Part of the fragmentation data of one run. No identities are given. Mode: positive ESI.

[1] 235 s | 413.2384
Intense, >25% at m/z 137.099	149.058	191.821	217.085	218.089	283.138	293.202	351.143	367.216	411.157.

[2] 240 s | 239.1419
Intense, >25% at m/z 105.033	163.076.
Moderate, 5-25% at m/z 164.078.
Faint, <5% at m/z 106.035.

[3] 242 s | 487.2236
Intense, >25% at m/z 261.110	325.141	326.150.
Moderate, 5-25% at m/z 102.067	107.050	116.088	151.109	283.152	449.297	451.226.

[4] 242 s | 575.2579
Intense, >25% at m/z 261.108	337.106	338.110.
Moderate, 5-25% at m/z 167.070	228.157	262.113	335.182	340.103	402.250	573.299.

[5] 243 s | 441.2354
Intense, >25% at m/z 136.985	175.042	183.141	188.106	205.132	267.129	325.093	328.208	438.289	439.258.

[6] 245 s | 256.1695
Intense, >25% at m/z 105.034	163.075.
Moderate, 5-25% at m/z 117.091	123.043	164.078	197.008	239.123.
Faint, <5% at m/z 128.116	184.076	195.910.

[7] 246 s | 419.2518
Intense, >25% at m/z 213.111	227.128	231.122	245.139	383.207	401.217	402.219.
Moderate, 5-25% at m/z 157.086	246.141	261.114.

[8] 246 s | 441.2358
Intense, >25% at m/z 98.105	105.030	147.113	173.117	199.123	251.094	357.129	367.212	439.191	439.229.

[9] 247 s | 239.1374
Intense, >25% at m/z 105.033	163.076.
Moderate, 5-25% at m/z 123.043	164.077.
Faint, <5% at m/z 106.037	117.091	139.019	150.987	164.154	179.100.

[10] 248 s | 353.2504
Intense, >25% at m/z 101.027	122.104	125.101	127.108	140.981	162.994	163.073	267.152	295.149	351.172.

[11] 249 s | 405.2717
Intense, >25% at m/z 245.139	387.238.
Moderate, 5-25% at m/z 171.102	189.111	217.143	227.127	369.230	370.230	388.241	389.243.

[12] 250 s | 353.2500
Intense, >25% at m/z 95.088	122.029	139.075	143.078	173.114	230.101	257.183	315.193	323.650	351.215.

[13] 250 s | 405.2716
Intense, >25% at m/z 245.137	387.238.
Moderate, 5-25% at m/z 143.106	171.102	217.141	227.128	285.171	369.229	385.216	388.244.

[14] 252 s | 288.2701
Intense, >25% at m/z 252.232	253.232.
Moderate, 5-25% at m/z 107.071	110.987	222.220	233.145	234.221	240.063	251.201	270.241.

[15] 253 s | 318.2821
Intense, >25% at m/z 199.169.
Moderate, 5-25% at m/z 109.100	173.130	187.106	200.173	283.158.
Faint, <5% at m/z 101.059	171.103	202.182	227.143.

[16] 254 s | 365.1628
Intense, >25% at m/z 147.046	181.091	185.958	203.155	214.925	278.146	311.232	335.128	363.170	363.216.

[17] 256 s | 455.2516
Intense, >25% at m/z 211.092	213.067	226.081	233.288	245.137	246.137	267.123	397.219	417.235	452.271.

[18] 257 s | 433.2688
Intense, >25% at m/z 227.128	245.139	415.233	431.241.
Moderate, 5-25% at m/z 125.095	228.129	246.143	397.219	398.218	416.229.

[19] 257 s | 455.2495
Intense, >25% at m/z 110.073	111.079	155.057	243.104	249.079	253.143	275.203	453.244	453.285	453.726.

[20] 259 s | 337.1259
Intense, >25% at m/z 168.926	199.081	199.143	238.163	257.164	284.150	295.922	335.215.

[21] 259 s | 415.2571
Intense, >25% at m/z 125.093	171.102	189.115	209.115	227.128	397.225	398.238	413.273.
Moderate, 5-25% at m/z 228.131	381.230.

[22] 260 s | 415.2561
Intense, >25% at m/z 125.096	171.100	189.110	227.126	397.217.
Moderate, 5-25% at m/z 118.075	188.018	217.187	281.128	347.194.

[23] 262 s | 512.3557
Intense, >25% at m/z 183.068	237.100	327.185	345.197	363.205	489.311.
Moderate, 5-25% at m/z 219.094	364.207	367.186	381.221.

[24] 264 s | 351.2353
Intense, >25% at m/z 117.064	251.126	330.041	349.199.
Moderate, 5-25% at m/z 197.061	233.158	252.126	303.193	335.197	344.186.

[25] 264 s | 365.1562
Intense, >25% at m/z 107.088	148.099	220.148	237.097	261.149	279.109	291.160	325.029	341.197	363.208.

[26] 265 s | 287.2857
Intense, >25% at m/z 226.217.
Moderate, 5-25% at m/z 227.221	270.241.
Faint, <5% at m/z 135.116	206.090	224.098	228.223	235.196	237.100	271.244.

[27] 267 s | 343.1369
Intense, >25% at m/z 105.032	133.067	153.017	163.077	164.077	189.110	228.128	270.118	285.073	305.166.

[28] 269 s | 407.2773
Intense, >25% at m/z 121.040	209.115	210.116	228.076	229.145	233.188	238.178	247.153	280.112	371.251.

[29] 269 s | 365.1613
Intense, >25% at m/z 97.967	208.085	227.030	236.203	243.101	249.032	263.128	265.157	267.256	363.216.

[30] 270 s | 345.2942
Intense, >25% at m/z 226.216.
Moderate, 5-25% at m/z 163.076	227.219.
Faint, <5% at m/z 161.129	164.082	222.084	248.095	284.228	291.186	343.150.

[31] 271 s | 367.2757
Intense, >25% at m/z 365.136.
Moderate, 5-25% at m/z 147.116	193.118	243.084	263.077	348.255	365.192	365.232.
Faint, <5% at m/z 335.212	346.091.

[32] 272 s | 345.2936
Intense, >25% at m/z 226.216.
Moderate, 5-25% at m/z 105.035	163.074	227.222.
Faint, <5% at m/z 93.069	119.087	211.095	283.206	293.206	313.174.

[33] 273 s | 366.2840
Intense, >25% at m/z 243.099	348.257.
Moderate, 5-25% at m/z 105.035	124.120	244.106	264.045	271.086	292.192	308.153	315.158.

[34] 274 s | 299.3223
Intense, >25% at m/z 240.232	257.250.
Moderate, 5-25% at m/z 97.103	107.048	111.115	241.235	258.246	261.126	275.258	283.095.

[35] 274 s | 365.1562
Intense, >25% at m/z 157.084	195.129	199.070	217.082	309.141	309.208	339.114	345.152	354.156	363.209.

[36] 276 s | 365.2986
Intense, >25% at m/z 126.053	240.229	262.214	307.271.
Moderate, 5-25% at m/z 234.182	241.235	263.218	308.273	321.292	363.260.

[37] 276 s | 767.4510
Intense, >25% at m/z 240.231	365.278	366.281.
Moderate, 5-25% at m/z 241.238	262.214	263.219	307.270	329.871	343.289	367.278.

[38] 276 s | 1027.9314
Intense, >25% at m/z 240.233	241.236	685.586.
Moderate, 5-25% at m/z 343.300	365.274	686.588	687.585.
Faint, <5% at m/z 242.235	307.271	400.255.

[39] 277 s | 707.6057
Intense, >25% at m/z 365.276.
Moderate, 5-25% at m/z 177.114	240.230	241.241	262.210	307.271	308.271	344.314	366.281	367.282.

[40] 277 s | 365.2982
Intense, >25% at m/z 240.230	262.214	307.274	363.283.
Moderate, 5-25% at m/z 126.051	173.031	241.233	255.159	308.273	350.272.

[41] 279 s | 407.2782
Intense, >25% at m/z 93.044	95.058	121.038	138.998	139.050	259.129	287.196	405.138	405.220	405.261.

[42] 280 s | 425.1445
Intense, >25% at m/z 116.060	335.215	395.075	410.096	423.268.
Moderate, 5-25% at m/z 178.001	221.155	294.197	309.141	326.173.

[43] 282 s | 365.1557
Intense, >25% at m/z 127.106	141.097	149.105	183.941	189.094	203.053	344.853	346.224	363.210	363.245.

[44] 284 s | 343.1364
Intense, >25% at m/z 105.035	163.075	240.233.
Moderate, 5-25% at m/z 153.016	164.078	181.013	241.231	256.075	289.178	328.090.

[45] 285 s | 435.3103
Intense, >25% at m/z 121.038	139.051	391.296.
Moderate, 5-25% at m/z 107.084	122.042	127.111	191.139	243.159	396.239	433.251.

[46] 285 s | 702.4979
Intense, >25% at m/z 280.263	316.284	317.291.
Moderate, 5-25% at m/z 166.093	260.244	262.253	281.267	287.181	298.276	300.273.

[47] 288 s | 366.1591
Intense, >25% at m/z 147.118	162.089	167.104	179.103	239.051	256.087	267.204	307.274	317.032	333.198.

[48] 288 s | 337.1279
Intense, >25% at m/z 103.055	133.085	151.112	186.099	189.165	205.030	221.880	257.049	303.245	312.109.

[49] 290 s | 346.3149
Intense, >25% at m/z 227.202	228.202.
Moderate, 5-25% at m/z 106.041	154.019	157.096	164.077	183.106	227.275	239.060	291.221.

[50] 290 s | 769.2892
Intense, >25% at m/z 335.219	337.103	338.105	425.079	455.129.
Moderate, 5-25% at m/z 143.097	276.160	336.223	341.205	456.136.

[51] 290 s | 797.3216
Intense, >25% at m/z 365.136	366.140	455.132.
Moderate, 5-25% at m/z 161.134	177.050	185.116	363.207	456.130	457.137	743.293.

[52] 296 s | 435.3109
Intense, >25% at m/z 121.038	139.049	155.144	158.968	218.087	233.073	235.095	243.110	417.263	433.147.

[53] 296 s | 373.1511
Intense, >25% at m/z 127.039	168.004	183.029	211.025	228.041	229.047	297.077	299.058	343.081	358.103.

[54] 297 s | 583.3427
Intense, >25% at m/z 121.067	133.085	161.099	162.013	238.108	288.148	391.237	579.357	581.300	581.346.

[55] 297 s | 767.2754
Intense, >25% at m/z 365.067	395.110	396.112.
Moderate, 5-25% at m/z 120.084	256.180	281.175	335.219	395.208	413.116	493.307.

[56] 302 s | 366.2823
Intense, >25% at m/z 94.071	116.064	141.108	173.127	231.197	280.192	304.263	310.155	348.254	349.251.

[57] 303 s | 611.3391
Intense, >25% at m/z 111.082	125.096	144.076	205.141	221.135	299.073	365.124	403.222	454.251	609.328.

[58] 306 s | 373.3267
Intense, >25% at m/z 254.248.
Moderate, 5-25% at m/z 159.074	255.250	256.253	357.220.
Faint, <5% at m/z 112.072	126.971	195.137	287.123	353.139.

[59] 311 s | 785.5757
Intense, >25% at m/z 268.264	371.328.
Moderate, 5-25% at m/z 269.267	372.331.
Faint, <5% at m/z 373.331.

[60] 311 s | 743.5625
Intense, >25% at m/z 268.264	329.317.
Moderate, 5-25% at m/z 269.267	330.320	371.329	415.213.
Faint, <5% at m/z 270.271	333.213	437.192	741.652.

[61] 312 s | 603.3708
Intense, >25% at m/z 227.128	397.222	415.233	416.237	567.315	568.320	585.331.
Moderate, 5-25% at m/z 125.096	417.243	586.330.

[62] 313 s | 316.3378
Intense, >25% at m/z 105.031	125.094	149.059	150.064	216.031	269.268	314.325.
Moderate, 5-25% at m/z 227.165	261.216	265.128.

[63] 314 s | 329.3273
Intense, >25% at m/z 268.262.
Moderate, 5-25% at m/z 149.058	269.266.
Faint, <5% at m/z 123.079	142.900	151.041	170.106	243.079	265.225	295.187.

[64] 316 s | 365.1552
Intense, >25% at m/z 105.069	164.075	180.060	210.120	225.224	249.142	269.213	275.200	359.150	363.167.

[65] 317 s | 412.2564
Intense, >25% at m/z 119.085.
Moderate, 5-25% at m/z 91.056	105.069	120.091	135.079	177.091.
Faint, <5% at m/z 97.969	106.038	166.072	312.376.

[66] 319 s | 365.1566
Intense, >25% at m/z 197.014	229.111	231.207	233.106	244.104	287.154	292.141	302.183	347.265	363.251.

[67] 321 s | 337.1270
Intense, >25% at m/z 335.218.
Moderate, 5-25% at m/z 146.004	149.138	209.153	225.125	240.241	277.215	301.174	321.245	335.179.

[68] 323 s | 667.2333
Intense, >25% at m/z 353.078.
Moderate, 5-25% at m/z 337.106	354.083	355.076.
Faint, <5% at m/z 102.067	119.082	168.108	322.203	351.214	665.301.

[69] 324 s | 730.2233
Intense, >25% at m/z 416.065	434.075.
Moderate, 5-25% at m/z 105.035	149.060	215.024	266.061	413.276	417.063	435.077	436.083.

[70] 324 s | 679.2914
Intense, >25% at m/z 337.103	365.134.
Moderate, 5-25% at m/z 115.079	117.092	133.101	202.980	221.134	222.132	366.139	513.243.

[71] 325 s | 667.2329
Intense, >25% at m/z 353.078.
Moderate, 5-25% at m/z 133.085	139.956	200.135	322.932	354.080	355.077	381.044	459.274	511.223.

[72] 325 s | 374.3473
Intense, >25% at m/z 105.033	149.060	255.232.
Moderate, 5-25% at m/z 150.063	256.236	257.263	269.264	337.111	339.251	347.072.

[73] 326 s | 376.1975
Intense, >25% at m/z 149.059	255.231.
Moderate, 5-25% at m/z 105.034	150.064	337.106	374.328.
Faint, <5% at m/z 107.039	148.918	149.100	354.134.

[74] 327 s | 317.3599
Intense, >25% at m/z 149.059.
Moderate, 5-25% at m/z 105.034	150.064.
Faint, <5% at m/z 135.093	141.164	151.064.

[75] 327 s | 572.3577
Intense, >25% at m/z 289.145.
Moderate, 5-25% at m/z 120.957	140.114	204.128	289.113	290.148	307.156	350.153	399.239	570.343.

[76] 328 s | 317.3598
Intense, >25% at m/z 105.034	149.060.
Moderate, 5-25% at m/z 150.062	281.239.
Faint, <5% at m/z 125.134	135.016	147.123	179.147	193.153	299.056.

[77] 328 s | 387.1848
Intense, >25% at m/z 191.106	237.147	341.129	371.182.
Moderate, 5-25% at m/z 117.068	133.064	145.067	201.151	369.205	372.188.

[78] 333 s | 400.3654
Intense, >25% at m/z 281.247.
Moderate, 5-25% at m/z 139.106	163.076	185.094	209.118	211.931	233.000	282.254	367.258	398.371.

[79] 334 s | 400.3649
Intense, >25% at m/z 281.248.
Moderate, 5-25% at m/z 107.045	127.108	130.045	201.120	221.146	282.250	300.167	335.255	398.117.

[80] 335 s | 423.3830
Intense, >25% at m/z 320.294.
Moderate, 5-25% at m/z 130.965	321.300	409.315.
Faint, <5% at m/z 105.081	109.095	119.086	148.973	230.947	283.175.

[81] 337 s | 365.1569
Intense, >25% at m/z 155.997	192.877	205.155	266.058	275.163	279.191	306.132	327.255	341.126	348.291.

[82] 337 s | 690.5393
Intense, >25% at m/z 109.101	117.092	175.129	184.081	265.165	528.319	547.327	607.170	673.460	674.471.

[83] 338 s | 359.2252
Intense, >25% at m/z 191.107.
Moderate, 5-25% at m/z 105.032	107.048	135.079	161.096	163.075	192.110.
Faint, <5% at m/z 162.096	173.098	281.150.

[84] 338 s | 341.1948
Intense, >25% at m/z 191.106.
Moderate, 5-25% at m/z 107.048	117.068	133.065	145.063	147.076	163.074	173.096	192.110	325.146.

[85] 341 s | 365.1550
Intense, >25% at m/z 101.948	125.096	164.077	165.054	198.117	267.152	293.117	325.143	334.131	363.156.

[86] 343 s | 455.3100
Intense, >25% at m/z 225.149	266.110.
Moderate, 5-25% at m/z 141.113	150.062	227.128	266.152	267.168	365.310	437.252	439.241.

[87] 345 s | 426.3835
Intense, >25% at m/z 116.085	134.103	149.134	182.109	205.158	239.127	289.134	307.263	331.972	406.243.

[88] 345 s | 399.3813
Intense, >25% at m/z 296.295	297.297.
Moderate, 5-25% at m/z 159.076	383.292.
Faint, <5% at m/z 114.074	135.079	165.131	209.119	257.151	341.182.

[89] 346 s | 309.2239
Intense, >25% at m/z 193.122.
Moderate, 5-25% at m/z 123.043	124.054	139.111	193.151	194.124	207.142	274.092	291.195	293.210.

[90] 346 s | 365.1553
Intense, >25% at m/z 119.084	129.097	187.147	203.172	244.103	265.089	268.281	269.138	301.885	352.180.

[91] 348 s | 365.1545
Intense, >25% at m/z 129.054	149.058	149.097	152.115	233.112	254.026	309.200	325.144	363.156	363.249.

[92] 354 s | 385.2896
Intense, >25% at m/z 107.084	130.048	138.097	139.010	175.027	237.217	254.246	268.014	333.067	373.199.

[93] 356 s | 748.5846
Intense, >25% at m/z 177.112	309.185	365.126	529.317	731.516.
Moderate, 5-25% at m/z 168.105	179.127	222.147	392.292	732.512.

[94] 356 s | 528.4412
Intense, >25% at m/z 511.385	512.385.
Moderate, 5-25% at m/z 133.088	177.113	229.213	230.221	273.242	283.170	371.228	372.228.

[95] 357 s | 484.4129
Intense, >25% at m/z 467.357.
Moderate, 5-25% at m/z 133.084	141.113	177.114	229.214	273.243	327.198	338.051	462.103	468.360.

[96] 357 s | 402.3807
Intense, >25% at m/z 283.264.
Moderate, 5-25% at m/z 123.116	132.091	225.051	284.264	285.267	318.194	321.148	328.144	355.142.

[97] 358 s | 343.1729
Intense, >25% at m/z 105.033	163.075.
Moderate, 5-25% at m/z 106.036	164.079.
Faint, <5% at m/z 133.039	135.116	165.083	282.269	341.212.

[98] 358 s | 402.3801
Intense, >25% at m/z 119.089	283.262	284.274	355.144	380.191.
Moderate, 5-25% at m/z 91.057	163.070	325.131	341.248	354.325.

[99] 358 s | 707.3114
Intense, >25% at m/z 365.135	366.136	704.514.
Moderate, 5-25% at m/z 147.075	151.107	163.073	227.174	344.163	688.492	705.515.

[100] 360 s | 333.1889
Intense, >25% at m/z 149.060	253.212.
Moderate, 5-25% at m/z 105.033	107.084	131.109	150.063	167.101	209.066	209.124	331.186.

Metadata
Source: Homo sapiens
Instrument: maXis
Material: skin swab
Data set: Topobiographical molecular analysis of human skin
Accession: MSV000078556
